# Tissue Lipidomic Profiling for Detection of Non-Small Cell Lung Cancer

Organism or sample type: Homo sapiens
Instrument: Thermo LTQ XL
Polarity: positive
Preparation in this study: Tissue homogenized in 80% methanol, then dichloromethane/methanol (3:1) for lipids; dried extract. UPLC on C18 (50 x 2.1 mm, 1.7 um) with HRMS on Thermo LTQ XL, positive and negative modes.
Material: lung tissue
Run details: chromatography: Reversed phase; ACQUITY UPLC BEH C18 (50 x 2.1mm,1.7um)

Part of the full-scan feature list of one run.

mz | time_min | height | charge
368.4242 | 0.21 | 1.9e6 | -
130.1588 | 0.25 | 4.5e6 | -
136.0740 | 0.49 | 3.8e6 | -
178.0566 | 0.49 | 2.2e6 | -
164.0274 | 0.51 | 5.0e6 | -
226.0425 | 0.51 | 4.4e6 | -
150.0120 | 0.51 | 4.3e6 | -
176.1260 | 0.51 | 4.2e6 | -
304.2083 | 0.51 | 3.6e6 | -
200.0383 | 0.51 | 3.5e6 | -
190.0102 | 0.51 | 3.2e6 | -
166.9487 | 0.53 | 4.1e6 | -
288.2136 | 0.53 | 3.2e6 | -
169.0563 | 0.53 | 2.6e6 | -
160.0325 | 0.55 | 5.0e6 | -
181.0074 | 0.55 | 4.7e6 | -
114.0651 | 0.55 | 4.5e6 | -
120.0643 | 0.55 | 3.9e6 | -
180.0012 | 0.55 | 2.8e6 | -
290.2654 | 0.57 | 3.4e6 | -
148.0020 | 0.57 | 3.2e6 | -
192.0373 | 0.59 | 5.0e6 | -
406.3474 | 0.59 | 4.6e6 | -
518.3050 | 0.59 | 3.8e6 | -
488.2941 | 0.59 | 3.5e6 | -
197.0986 | 0.59 | 3.3e6 | -
191.0743 | 0.62 | 4.9e6 | -
570.2388 | 0.62 | 4.9e6 | -
204.1256 | 0.62 | 3.4e6 | -
352.2200 | 0.62 | 2.4e6 | -
134.0618 | 0.64 | 3.8e6 | -
158.1519 | 0.64 | 2.9e6 | -
530.2681 | 0.64 | 2.8e6 | -
546.2986 | 0.67 | 4.6e6 | -
816.3750 | 0.69 | 5.0e6 | -
288.2861 | 0.69 | 4.3e6 | -
294.2391 | 0.69 | 4.2e6 | -
444.3027 | 0.69 | 3.7e6 | -
186.2193 | 0.69 | 3.5e6 | -
256.2603 | 0.69 | 3.0e6 | -
